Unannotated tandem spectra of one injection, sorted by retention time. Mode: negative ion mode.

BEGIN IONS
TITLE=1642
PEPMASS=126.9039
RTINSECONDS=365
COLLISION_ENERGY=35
126.9039 999
END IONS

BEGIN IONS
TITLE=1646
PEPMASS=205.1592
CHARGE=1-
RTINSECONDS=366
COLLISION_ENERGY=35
205.1593 999
56.9946 13
166.0537 11
61.9871 10
189.1278 6
123.9009 5
END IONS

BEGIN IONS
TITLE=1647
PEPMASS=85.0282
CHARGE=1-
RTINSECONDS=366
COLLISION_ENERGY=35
85.0283 999
68.9551 95
END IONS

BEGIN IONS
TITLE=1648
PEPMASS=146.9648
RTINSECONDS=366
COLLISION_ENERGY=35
61.9872 999
END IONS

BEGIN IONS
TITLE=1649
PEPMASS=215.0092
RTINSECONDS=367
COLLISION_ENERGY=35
215.0094 999
66.9649 346
149.1156 167
65.9570 167
147.0999 129
144.0081 74
143.9999 65
93.0527 60
142.9963 58
138.0386 44
122.8932 41
186.8971 41
92.0496 35
159.0108 33
126.9038 29
139.0420 25
158.0074 24
171.0195 17
94.0366 11
171.1021 10
172.0033 10
64.9691 9
END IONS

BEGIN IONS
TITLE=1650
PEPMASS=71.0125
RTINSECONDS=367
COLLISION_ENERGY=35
71.0126 999
56.3574 27
66.1658 26
67.5751 26
61.2936 25
64.8062 23
57.5868 22
66.9893 22
52.5207 21
END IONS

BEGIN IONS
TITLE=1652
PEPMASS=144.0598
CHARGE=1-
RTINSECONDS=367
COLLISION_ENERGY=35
99.9246 999
99.0666 781
86.0631 348
117.0274 260
73.9805 241
52.9337 236
51.9891 230
72.1062 227
116.8871 202
END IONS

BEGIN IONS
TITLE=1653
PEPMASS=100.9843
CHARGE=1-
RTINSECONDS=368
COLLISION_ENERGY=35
56.9946 999
58.0286 409
60.9919 226
50.0586 208
END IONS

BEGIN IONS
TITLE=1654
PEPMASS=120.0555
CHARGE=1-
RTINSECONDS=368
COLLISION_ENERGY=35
120.0556 999
61.9871 53
79.0288 47
65.0133 34
66.9884 33
103.9195 31
109.1118 28
78.9312 27
109.9909 27
80.0364 26
END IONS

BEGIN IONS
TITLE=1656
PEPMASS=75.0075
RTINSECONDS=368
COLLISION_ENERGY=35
75.0075 999
59.9662 230
57.7982 47
64.9519 47
60.5420 46
52.2077 40
50.2830 37
END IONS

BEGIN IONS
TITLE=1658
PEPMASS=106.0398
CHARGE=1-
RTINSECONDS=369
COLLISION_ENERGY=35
106.0399 999
65.0133 144
64.0181 112
59.9953 44
79.0289 6
103.9192 6
END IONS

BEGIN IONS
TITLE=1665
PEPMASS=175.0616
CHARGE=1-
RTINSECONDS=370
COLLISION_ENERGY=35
175.0612 999
134.0352 901
94.0287 898
156.9434 885
133.0510 549
65.0134 519
70.8797 440
133.0397 429
148.0507 375
173.0957 349
133.8248 332
64.9839 331
60.9321 300
END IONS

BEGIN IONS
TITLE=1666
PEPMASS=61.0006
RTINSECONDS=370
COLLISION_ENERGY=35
60.9919 999
END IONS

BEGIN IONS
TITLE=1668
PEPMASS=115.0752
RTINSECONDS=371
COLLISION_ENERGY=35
115.0753 999
59.0127 266
71.0489 155
71.0126 91
73.0395 68
END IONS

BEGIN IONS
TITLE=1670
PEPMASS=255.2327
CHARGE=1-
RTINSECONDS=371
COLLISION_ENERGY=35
255.2330 999
END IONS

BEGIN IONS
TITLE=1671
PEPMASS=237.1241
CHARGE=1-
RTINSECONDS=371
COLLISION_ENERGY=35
237.1242 999
193.1342 69
220.8276 23
61.9872 8
88.1060 7
150.1280 7
210.0777 7
82.0607 7
END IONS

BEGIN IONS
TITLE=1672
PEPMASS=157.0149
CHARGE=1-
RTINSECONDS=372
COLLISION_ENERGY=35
157.0152 999
93.0527 547
90.9701 151
92.0493 145
130.0400 112
79.9800 61
78.9721 52
65.0133 39
115.0291 38
79.9562 24
89.0134 21
93.9593 20
113.0962 19
91.0290 15
113.0598 14
65.0862 9
61.9694 9
94.0370 9
84.0502 9
82.0016 7
END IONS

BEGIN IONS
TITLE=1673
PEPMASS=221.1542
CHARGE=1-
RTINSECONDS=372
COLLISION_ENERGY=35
221.1543 999
218.1707 44
61.9871 24
127.0755 15
136.0397 10
207.1392 9
62.9698 8
123.9004 8
173.0406 6
176.8250 6
END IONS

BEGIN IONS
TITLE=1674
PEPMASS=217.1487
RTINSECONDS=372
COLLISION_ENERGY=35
188.8938 999
61.9872 997
187.1077 980
124.8902 945
126.9040 938
145.0116 694
64.8940 600
128.9702 531
175.0237 508
END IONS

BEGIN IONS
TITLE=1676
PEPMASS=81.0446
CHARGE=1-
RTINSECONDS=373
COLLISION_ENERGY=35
81.0446 999
65.0133 182
64.0181 47
74.1070 5
END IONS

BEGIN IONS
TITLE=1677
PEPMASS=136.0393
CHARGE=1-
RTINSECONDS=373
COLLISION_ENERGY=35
136.0396 999
63.9613 310
92.0494 304
108.8801 279
96.0316 267
END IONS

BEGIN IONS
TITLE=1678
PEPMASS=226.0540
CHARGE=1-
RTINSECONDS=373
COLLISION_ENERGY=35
57.0334 999
156.0116 964
226.0542 513
61.9871 484
141.0006 181
126.9040 95
92.0494 62
140.8953 42
159.8085 40
60.0642 39
104.9918 38
64.0620 37
END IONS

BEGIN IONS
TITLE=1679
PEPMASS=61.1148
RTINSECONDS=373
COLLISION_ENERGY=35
60.9919 999
END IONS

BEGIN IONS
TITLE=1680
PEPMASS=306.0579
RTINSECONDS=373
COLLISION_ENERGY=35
61.9872 999
220.9360 43
184.0532 21
100.0424 20
97.9254 18
95.9660 17
96.8781 16
285.9649 16
65.0374 15
84.9607 15
162.0169 13
139.1851 13
65.9130 13
64.9807 13
END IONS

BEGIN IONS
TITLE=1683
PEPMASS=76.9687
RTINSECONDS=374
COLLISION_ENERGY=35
76.9689 999
59.9661 37
59.9841 31
END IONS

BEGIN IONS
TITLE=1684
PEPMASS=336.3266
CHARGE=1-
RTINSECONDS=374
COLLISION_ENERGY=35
336.3275 999
58.0286 44
302.0389 35
274.8819 32
61.9871 31
318.8877 29
189.2132 21
103.8712 20
305.6993 20
103.1065 19
126.8513 18
END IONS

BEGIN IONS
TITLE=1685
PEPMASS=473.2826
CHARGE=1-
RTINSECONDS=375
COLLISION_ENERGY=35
473.2829 999
205.1596 64
457.2521 49
218.2117 49
387.1447 10
278.0094 8
250.7617 8
64.0367 7
62.0644 7
127.0887 7
END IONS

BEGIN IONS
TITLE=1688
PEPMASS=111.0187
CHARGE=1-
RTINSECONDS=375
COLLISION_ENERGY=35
111.0189 999
68.0130 30
88.8735 28
80.9991 23
76.9212 23
END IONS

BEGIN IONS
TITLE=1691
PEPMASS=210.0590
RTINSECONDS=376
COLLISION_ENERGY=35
61.9871 999
210.0590 969
141.0006 659
156.0116 608
63.9612 127
64.9691 123
92.0494 97
103.9190 45
146.0965 21
93.0332 16
66.8896 13
144.0808 13
END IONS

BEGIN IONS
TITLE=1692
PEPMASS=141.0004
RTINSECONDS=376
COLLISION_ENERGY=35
63.9612 999
141.0005 833
74.9925 389
93.0334 176
82.0177 151
59.9836 139
90.1095 131
83.9276 129
END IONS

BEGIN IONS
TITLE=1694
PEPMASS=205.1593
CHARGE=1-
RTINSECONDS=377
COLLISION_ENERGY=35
205.1594 999
166.0536 23
56.9946 20
61.9871 10
189.1281 8
END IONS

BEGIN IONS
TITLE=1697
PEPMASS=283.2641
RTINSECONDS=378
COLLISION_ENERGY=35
283.2642 999
END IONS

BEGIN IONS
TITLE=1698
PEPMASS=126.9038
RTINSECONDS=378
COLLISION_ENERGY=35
126.9039 999
85.0396 8
75.9923 5
END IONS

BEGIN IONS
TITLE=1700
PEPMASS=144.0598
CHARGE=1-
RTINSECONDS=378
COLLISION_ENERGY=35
99.9248 999
99.0664 601
73.9608 311
END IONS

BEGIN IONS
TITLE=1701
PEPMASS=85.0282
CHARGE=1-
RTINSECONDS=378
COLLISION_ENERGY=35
85.0282 999
69.9796 67
55.9988 62
END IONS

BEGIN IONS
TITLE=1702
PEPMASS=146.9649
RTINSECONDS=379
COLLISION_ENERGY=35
61.9871 999
119.0241 17
END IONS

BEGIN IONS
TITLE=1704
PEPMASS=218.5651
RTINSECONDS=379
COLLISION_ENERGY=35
83.0491 999
145.0497 538
146.0814 431
72.0985 354
92.9441 353
55.0821 339
191.2068 328
120.0171 317
93.8721 317
128.9215 310
76.0615 282
END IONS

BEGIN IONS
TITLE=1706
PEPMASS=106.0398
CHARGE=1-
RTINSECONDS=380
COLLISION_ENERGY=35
106.0399 999
65.0133 144
64.0181 103
59.9953 35
79.0289 6
END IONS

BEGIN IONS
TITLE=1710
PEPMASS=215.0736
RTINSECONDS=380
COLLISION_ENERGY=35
215.0737 999
66.9649 223
149.1156 134
65.9570 105
147.0999 85
144.0000 50
144.0078 39
142.9964 36
93.0527 34
138.0386 25
92.0493 22
186.8968 21
159.0112 21
122.8930 20
139.0420 15
65.9655 15
158.0076 14
126.9040 12
171.0192 12
114.9353 9
172.0034 9
176.0321 9
END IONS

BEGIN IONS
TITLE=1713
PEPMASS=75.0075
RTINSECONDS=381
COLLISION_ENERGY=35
75.0076 999
59.9661 204
62.2931 49
73.5038 42
70.4102 42
73.4683 40
55.3902 39
59.2553 38
64.7373 36
59.7390 36
68.1489 35
END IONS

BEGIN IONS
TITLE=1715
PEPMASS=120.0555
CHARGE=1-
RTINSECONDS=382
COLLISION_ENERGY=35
120.0557 999
79.0290 64
61.9872 55
103.9193 32
65.9974 31
65.0133 26
64.9091 22
55.9405 21
END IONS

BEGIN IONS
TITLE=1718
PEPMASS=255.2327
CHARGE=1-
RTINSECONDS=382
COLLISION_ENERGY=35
255.2329 999
END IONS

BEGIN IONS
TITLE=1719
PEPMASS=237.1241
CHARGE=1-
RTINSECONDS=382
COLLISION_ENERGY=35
237.1243 999
193.1340 77
150.1279 14
222.1521 13
61.9870 8
198.0850 7
204.1276 7
84.0092 7
137.8278 6
179.8542 6
END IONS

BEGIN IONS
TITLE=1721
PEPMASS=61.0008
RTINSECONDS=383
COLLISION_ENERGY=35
60.9919 999
END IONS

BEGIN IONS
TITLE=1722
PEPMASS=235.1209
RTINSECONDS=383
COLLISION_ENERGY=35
235.1213 999
177.0914 371
218.0945 137
220.0977 62
217.0866 46
207.1384 43
217.1109 43
220.1466 28
61.9871 24
190.0994 19
216.1025 13
203.0708 13
149.0965 8
201.0913 8
226.9627 7
64.9055 7
105.9117 6
80.9533 6
166.1512 6
127.0927 6
END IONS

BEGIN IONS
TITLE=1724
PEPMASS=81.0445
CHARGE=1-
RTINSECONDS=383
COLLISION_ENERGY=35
81.0446 999
65.0133 189
64.0180 49
73.9242 5
END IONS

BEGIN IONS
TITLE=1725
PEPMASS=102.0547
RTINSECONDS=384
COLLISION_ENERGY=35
102.0549 999
61.9872 808
73.0283 696
73.9564 60
END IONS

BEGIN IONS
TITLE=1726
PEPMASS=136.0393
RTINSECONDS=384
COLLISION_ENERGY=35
136.0394 999
118.0400 924
63.9614 683
94.0398 604
65.0134 579
99.0365 491
93.0827 473
64.9692 420
112.8611 398
END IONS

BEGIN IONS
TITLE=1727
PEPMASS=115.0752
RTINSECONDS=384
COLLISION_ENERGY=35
115.0754 999
59.0127 285
71.0490 101
71.0125 69
73.0395 54
END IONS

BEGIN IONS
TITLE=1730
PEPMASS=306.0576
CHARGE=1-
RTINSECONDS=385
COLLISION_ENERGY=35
61.9871 999
100.0424 43
166.0537 40
220.9360 35
184.0529 29
117.0770 21
71.0629 20
279.7542 17
301.6756 16
122.9505 16
END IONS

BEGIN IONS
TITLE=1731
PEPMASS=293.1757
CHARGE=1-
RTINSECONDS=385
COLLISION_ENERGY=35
221.1544 999
236.1052 844
220.1465 453
293.1777 295
61.9871 258
215.7512 181
146.9651 119
71.0126 79
192.1151 53
193.1590 25
211.0031 21
79.9562 20
190.9995 19
205.1231 19
64.9234 18
64.9123 17
76.9663 17
142.1595 16
END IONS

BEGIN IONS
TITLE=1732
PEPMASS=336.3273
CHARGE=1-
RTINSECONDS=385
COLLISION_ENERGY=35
336.3274 999
218.2138 119
61.9871 52
318.8866 40
274.8819 35
58.0286 32
50.9467 22
313.8800 22
263.9027 21
51.9084 20
169.0574 20
223.9871 20
97.0149 19
83.0025 19
91.9529 17
END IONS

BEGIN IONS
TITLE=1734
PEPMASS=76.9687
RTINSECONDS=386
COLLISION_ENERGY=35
76.9688 999
59.9841 32
59.9661 28
END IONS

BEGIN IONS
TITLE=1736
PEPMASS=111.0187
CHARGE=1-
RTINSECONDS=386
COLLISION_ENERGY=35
111.0188 999
58.0286 37
108.0943 31
92.9229 27
END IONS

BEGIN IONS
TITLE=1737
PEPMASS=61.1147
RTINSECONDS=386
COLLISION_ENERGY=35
60.9919 999
END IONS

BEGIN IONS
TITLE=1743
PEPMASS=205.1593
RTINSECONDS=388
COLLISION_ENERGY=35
205.1594 999
166.0535 32
56.9946 31
61.9872 8
59.9841 7
125.8987 6
189.1279 6
END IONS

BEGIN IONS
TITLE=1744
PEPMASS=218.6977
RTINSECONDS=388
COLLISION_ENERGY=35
83.0490 999
145.0495 819
175.8345 236
61.9499 216
56.9193 214
131.8747 213
87.0753 213
53.8955 210
55.9457 202
END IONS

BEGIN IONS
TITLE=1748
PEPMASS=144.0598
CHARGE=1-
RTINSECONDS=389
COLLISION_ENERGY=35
99.9245 999
118.0402 336
81.0034 246
56.0347 219
74.0071 202
68.0816 186
END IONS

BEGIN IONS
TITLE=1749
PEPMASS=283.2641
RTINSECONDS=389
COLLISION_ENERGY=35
283.2643 999
189.1031 13
219.9312 7
61.9871 6
END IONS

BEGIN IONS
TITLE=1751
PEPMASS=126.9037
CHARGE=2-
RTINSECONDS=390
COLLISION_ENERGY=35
126.9040 999
144.6609 17
70.2978 17
67.9303 17
52.2634 16
230.8211 16
61.9872 16
73.3329 16
64.6493 16
64.6301 15
82.8693 15
67.3996 15
64.5712 14
249.5653 14
216.6663 14
106.8138 14
97.0132 14
55.2444 14
148.6298 14
72.5156 13
55.2480 13
69.5781 13
END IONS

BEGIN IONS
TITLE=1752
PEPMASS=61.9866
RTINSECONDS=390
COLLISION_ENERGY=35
61.9872 999
END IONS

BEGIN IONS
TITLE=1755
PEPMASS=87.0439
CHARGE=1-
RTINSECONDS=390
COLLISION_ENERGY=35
87.0439 999
73.5432 59
76.8688 43
70.4884 40
73.5555 39
70.4625 38
73.5023 36
73.5711 36
76.8282 34
80.3324 33
50.6622 32
84.7321 31
END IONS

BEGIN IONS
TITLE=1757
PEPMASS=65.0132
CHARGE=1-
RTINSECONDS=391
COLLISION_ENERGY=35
65.0133 999
64.0055 32
64.9691 30
63.9611 9
END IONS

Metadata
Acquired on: Q Exactive
Method: HILIC negative mode DDA
Setting: Puget Sound seawater, 8 m depth, summer
Latitude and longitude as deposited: 48.15 N, 123.01 W
Time: 12 hours
Dose: 90 nM
Treatment: 13C7,15N-labelled homarine
Material: marine particulate matter on filter
Dataset: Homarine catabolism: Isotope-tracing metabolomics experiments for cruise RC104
